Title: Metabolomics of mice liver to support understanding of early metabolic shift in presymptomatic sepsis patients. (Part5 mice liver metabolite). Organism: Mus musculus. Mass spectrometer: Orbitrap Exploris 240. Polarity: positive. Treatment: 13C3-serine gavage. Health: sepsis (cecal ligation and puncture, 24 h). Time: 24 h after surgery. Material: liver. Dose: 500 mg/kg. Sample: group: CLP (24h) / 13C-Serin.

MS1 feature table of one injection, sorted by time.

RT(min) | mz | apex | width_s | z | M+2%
1.87 | 260.172 | 8.3e5 | 3 | - | -
1.87 | 289.187 | 2.5e5 | 5 | - | -
1.87 | 287.117 | 2.4e5 | 3 | - | -
1.87 | 347.204 | 1.5e5 | 2 | - | -
1.87 | 163.060 | 1.2e5 | 3 | - | -
1.87 | 159.013 | 1.2e5 | 38 | - | -
1.88 | 256.275 | 4.7e5 | 2 | - | -
1.88 | 140.143 | 2.4e5 | 3 | - | -
1.88 | 245.113 | 2.0e5 | 4 | - | -
1.88 | 207.098 | 1.8e5 | 3 | - | -
1.88 | 255.145 | 1.6e5 | 4 | - | -
1.88 | 244.111 | 1.6e5 | 3 | - | -
1.88 | 119.959 | 1.4e5 | 31 | - | -
1.89 | 180.069 | 2.8e5 | 3 | 1 | -
1.89 | 267.137 | 1.6e5 | 3 | - | -
1.89 | 88.039 | 1.4e5 | 4 | - | -
1.89 | 245.161 | 1.3e5 | 2 | - | -
1.90 | 205.118 | 1.2e6 | 3 | 1 | -
1.90 | 246.156 | 1.2e6 | 3 | 1 | -
1.90 | 134.081 | 5.1e5 | 3 | - | -
1.90 | 167.091 | 2.8e5 | 18 | - | -
1.90 | 241.130 | 1.6e5 | 2 | - | -
1.92 | 276.155 | 2.7e5 | 3 | - | -
1.92 | 114.091 | 2.5e5 | 35 | - | -
1.92 | 185.128 | 1.6e5 | 8 | 2 | -
1.92 | 369.250 | 1.5e5 | 8 | 1 | -
1.93 | 84.044 | 1.1e6 | 3 | 1 | -
1.93 | 176.103 | 2.9e5 | 3 | - | -
1.93 | 184.058 | 1.2e5 | 3 | - | -
1.93 | 262.001 | 1.2e5 | 3 | - | -
1.94 | 132.958 | 2.8e5 | 44 | - | -
1.95 | 145.050 | 8.9e5 | 4 | 1 | -
1.95 | 173.092 | 2.7e5 | 3 | 1 | -
1.95 | 246.181 | 2.1e5 | 3 | - | -
1.95 | 378.151 | 1.2e5 | 3 | - | -
1.96 | 180.087 | 9.6e5 | 3 | 1 | -
1.96 | 411.147 | 7.5e5 | 3 | 1 | -
1.96 | 85.028 | 4.5e5 | 3 | 1 | -
1.96 | 163.060 | 4.1e5 | 4 | 1 | -
1.96 | 88.076 | 2.6e5 | 10 | 1 | -
1.96 | 195.086 | 2.0e5 | 4 | - | -
1.96 | 233.042 | 1.9e5 | 4 | - | -
1.96 | 127.039 | 1.7e5 | 4 | - | -
1.96 | 333.213 | 1.6e5 | 4 | - | -
1.96 | 276.167 | 1.3e5 | 4 | - | -
1.96 | 97.028 | 1.3e5 | 3 | - | -
1.99 | 272.172 | 1.5e5 | 3 | - | -
2.00 | 205.100 | 6.4e5 | 3 | 1 | -
2.00 | 150.969 | 1.6e5 | 37 | - | -
2.00 | 146.118 | 1.2e5 | 19 | - | -
2.01 | 130.086 | 4.6e5 | 4 | - | -
2.01 | 212.103 | 1.5e5 | 3 | - | -
2.02 | 118.086 | 9.1e5 | 9 | - | -
2.06 | 189.087 | 7.6e5 | 3 | 1 | -
2.06 | 172.060 | 4.2e5 | 3 | 1 | -
2.06 | 130.050 | 3.4e5 | 4 | 1 | -
2.06 | 251.070 | 1.3e5 | 4 | - | -
2.07 | 144.066 | 9.8e5 | 4 | 1 | -
2.07 | 211.069 | 1.8e5 | 4 | - | -
2.07 | 102.055 | 1.5e5 | 4 | - | -
2.09 | 189.073 | 2.0e5 | 18 | 1 | -
2.09 | 144.958 | 1.6e5 | 4 | - | -
2.09 | 303.203 | 1.5e5 | 3 | - | -
2.09 | 233.149 | 1.5e5 | 4 | - | -
2.10 | 190.964 | 6.4e5 | 4 | 1 | 4
2.10 | 308.899 | 1.7e5 | 6 | 1 | 11
2.10 | 162.969 | 1.7e5 | 4 | - | -
2.11 | 233.113 | 9.5e5 | 4 | 1 | -
2.12 | 264.101 | 2.5e5 | 4 | - | -
2.12 | 361.219 | 1.8e5 | 4 | 1 | -
2.13 | 88.076 | 2.3e5 | 6 | - | -
2.15 | 101.060 | 9.9e5 | 4 | 1 | -
2.16 | 230.113 | 2.4e5 | 4 | 1 | -
2.17 | 189.123 | 1.9e5 | 4 | - | -
2.18 | 118.086 | 9.3e5 | 17 | - | -
2.20 | 346.208 | 2.5e5 | 4 | 1 | -
2.20 | 140.082 | 1.2e5 | 4 | - | -
2.20 | 201.123 | 1.2e5 | 4 | - | -
2.22 | 246.156 | 2.9e5 | 4 | 1 | -
2.23 | 141.959 | 1.6e5 | 6 | - | -
2.28 | 158.118 | 1.3e6 | 4 | 1 | -
2.33 | 104.053 | 1.2e6 | 4 | 1 | 5
2.33 | 249.983 | 2.1e5 | 4 | - | -
2.33 | 102.055 | 1.5e5 | 4 | - | -
2.34 | 333.188 | 2.3e5 | 4 | 1 | -
2.39 | 237.090 | 1.9e5 | 4 | - | -
2.41 | 274.187 | 5.1e5 | 4 | 1 | -
2.43 | 260.160 | 2.0e5 | 4 | - | -
2.45 | 145.049 | 4.8e5 | 5 | 1 | -
2.45 | 85.028 | 4.2e5 | 4 | - | -
2.45 | 73.969 | 3.2e5 | 145 | - | -
2.47 | 308.091 | 8.0e5 | 4 | 1 | 24
2.47 | 205.121 | 1.9e5 | 4 | - | -
2.47 | 113.060 | 1.8e5 | 158 | - | -
2.48 | 161.092 | 9.1e5 | 4 | 1 | -
2.48 | 260.197 | 5.4e5 | 4 | 1 | -
2.48 | 90.055 | 1.8e5 | 4 | - | -
2.48 | 183.074 | 1.2e5 | 4 | - | -
2.50 | 113.034 | 1.3e5 | 4 | - | -
2.54 | 89.964 | 6.8e5 | 82 | - | -
2.54 | 276.167 | 4.6e5 | 5 | 1 | 2
2.59 | 191.103 | 2.0e5 | 4 | 1 | -
2.60 | 218.113 | 7.8e5 | 4 | 1 | 4
2.60 | 200.103 | 6.7e5 | 4 | 1 | 3
2.60 | 201.087 | 5.3e5 | 4 | 1 | -
2.62 | 229.975 | 1.5e5 | 4 | - | -
2.65 | 306.159 | 5.3e5 | 5 | 1 | 6
2.65 | 269.161 | 2.1e5 | 4 | - | -
2.66 | 172.097 | 9.3e5 | 4 | 1 | -
2.66 | 118.086 | 8.4e5 | 6 | - | -
2.66 | 114.055 | 4.7e5 | 5 | 1 | -
2.66 | 86.096 | 1.3e5 | 7 | - | -
2.71 | 260.197 | 1.2e6 | 5 | 1 | -
2.76 | 269.161 | 4.0e5 | 5 | 1 | -
2.77 | 118.086 | 8.8e5 | 8 | - | -
2.79 | 462.825 | 1.2e5 | 71 | - | -
2.80 | 309.138 | 1.9e5 | 5 | 1 | -
2.81 | 88.076 | 2.2e5 | 13 | - | -
2.82 | 133.049 | 5.2e5 | 2 | 1 | -
2.85 | 187.058 | 1.1e6 | 4 | 1 | -
2.85 | 133.050 | 8.9e5 | 3 | 1 | -
2.85 | 248.124 | 6.7e5 | 5 | 1 | -
2.85 | 150.076 | 6.4e5 | 5 | 1 | -
2.85 | 115.039 | 2.7e5 | 4 | 1 | -
2.85 | 85.028 | 2.0e5 | 4 | - | -
2.85 | 73.028 | 1.5e5 | 5 | - | -
2.85 | 182.102 | 1.2e5 | 5 | - | -
2.95 | 88.076 | 2.4e5 | 70 | - | -
2.96 | 265.085 | 1.5e5 | 4 | 1 | -
3.03 | 247.129 | 1.2e6 | 5 | 1 | 2
3.08 | 72.081 | 2.5e5 | 5 | - | -
3.10 | 118.086 | 8.4e5 | 6 | - | -
3.16 | 212.113 | 6.5e5 | 5 | 1 | 2
3.16 | 163.060 | 4.9e5 | 5 | 1 | 2
3.16 | 217.068 | 3.4e5 | 5 | 1 | -
3.24 | 118.086 | 8.7e5 | 14 | - | -
3.24 | 79.956 | 1.1e5 | 72 | - | -
3.25 | 306.159 | 1.9e5 | 5 | 1 | -
3.27 | 74.060 | 1.3e5 | 125 | - | -
3.29 | 191.103 | 4.7e5 | 5 | 1 | -
3.29 | 282.883 | 1.3e5 | 121 | - | -
3.33 | 112.051 | 3.7e5 | 5 | 1 | -
3.33 | 139.050 | 3.5e5 | 5 | 1 | -
3.33 | 278.117 | 3.5e5 | 5 | 1 | 5
3.33 | 244.093 | 2.1e5 | 5 | 1 | -
3.35 | 251.106 | 4.6e5 | 5 | 1 | 4
3.38 | 286.122 | 1.6e5 | 6 | 1 | -
3.44 | 275.160 | 1.2e5 | 5 | 1 | -
3.45 | 89.964 | 8.6e5 | 83 | - | -
3.45 | 118.086 | 8.5e5 | 11 | - | -
3.45 | 264.873 | 3.3e5 | 122 | - | -
3.45 | 263.889 | 2.6e5 | 121 | - | -
3.46 | 118.943 | 1.4e5 | 126 | - | -
3.46 | 484.828 | 1.2e5 | 58 | - | -
3.48 | 246.145 | 3.6e5 | 5 | 1 | -
3.48 | 304.162 | 1.7e5 | 5 | 1 | -
3.51 | 201.087 | 1.8e5 | 5 | 1 | -
3.54 | 175.108 | 3.9e5 | 5 | 1 | -
3.54 | 72.081 | 1.5e5 | 6 | - | -
3.54 | 205.118 | 1.2e5 | 5 | 1 | -
3.55 | 107.070 | 2.1e5 | 6 | - | -
3.60 | 135.969 | 4.4e5 | 103 | - | -
3.64 | 118.086 | 8.7e5 | 4 | - | -
3.65 | 257.247 | 1.5e5 | 308 | - | -
3.67 | 136.062 | 4.0e5 | 6 | 1 | -
3.70 | 177.956 | 1.6e5 | 124 | - | -
3.72 | 118.086 | 8.5e5 | 11 | - | -
3.77 | 246.145 | 7.1e5 | 5 | 1 | -
3.77 | 208.653 | 1.5e5 | 7 | 2 | -
3.79 | 86.096 | 1.4e6 | 2 | 1 | -
3.82 | 69.070 | 1.4e5 | 5 | - | -
3.83 | 116.107 | 3.3e5 | 5 | 1 | -
3.83 | 232.027 | 2.0e5 | 4 | - | -
3.89 | 218.139 | 1.6e5 | 6 | 1 | -
3.93 | 69.045 | 3.8e5 | 11 | - | -
3.93 | 176.972 | 2.3e5 | 178 | - | -
3.96 | 118.086 | 9.6e5 | 7 | - | -
4.02 | 189.123 | 4.7e5 | 4 | 1 | -
4.02 | 242.089 | 3.8e5 | 5 | 1 | 8
4.02 | 119.959 | 1.4e5 | 122 | - | -
4.03 | 141.158 | 1.3e6 | 5 | 1 | 3
4.03 | 95.153 | 6.7e5 | 5 | 1 | -
4.03 | 191.103 | 1.9e5 | 5 | 1 | -
4.05 | 118.086 | 1.0e6 | 6 | - | -
4.05 | 140.152 | 1.4e5 | 6 | - | -
4.07 | 260.172 | 1.2e6 | 5 | 1 | -
4.10 | 118.086 | 1.1e6 | 4 | - | -
4.10 | 150.055 | 5.6e5 | 7 | 1 | -
4.10 | 168.066 | 5.3e5 | 7 | 1 | -
4.12 | 69.045 | 4.7e5 | 9 | - | -
4.12 | 88.076 | 2.4e5 | 15 | 1 | -
4.13 | 86.096 | 1.3e6 | 2 | - | -
4.15 | 117.959 | 1.4e6 | 36 | - | -
4.15 | 384.188 | 2.0e5 | 6 | 1 | -
4.18 | 345.224 | 3.4e5 | 4 | 1 | -
4.18 | 162.956 | 2.4e5 | 123 | - | -
4.18 | 163.940 | 1.1e5 | 106 | - | -
4.19 | 232.027 | 6.9e5 | 5 | 1 | 9
4.19 | 87.100 | 6.2e5 | 4 | - | -
4.19 | 447.202 | 3.5e5 | 4 | 1 | 9
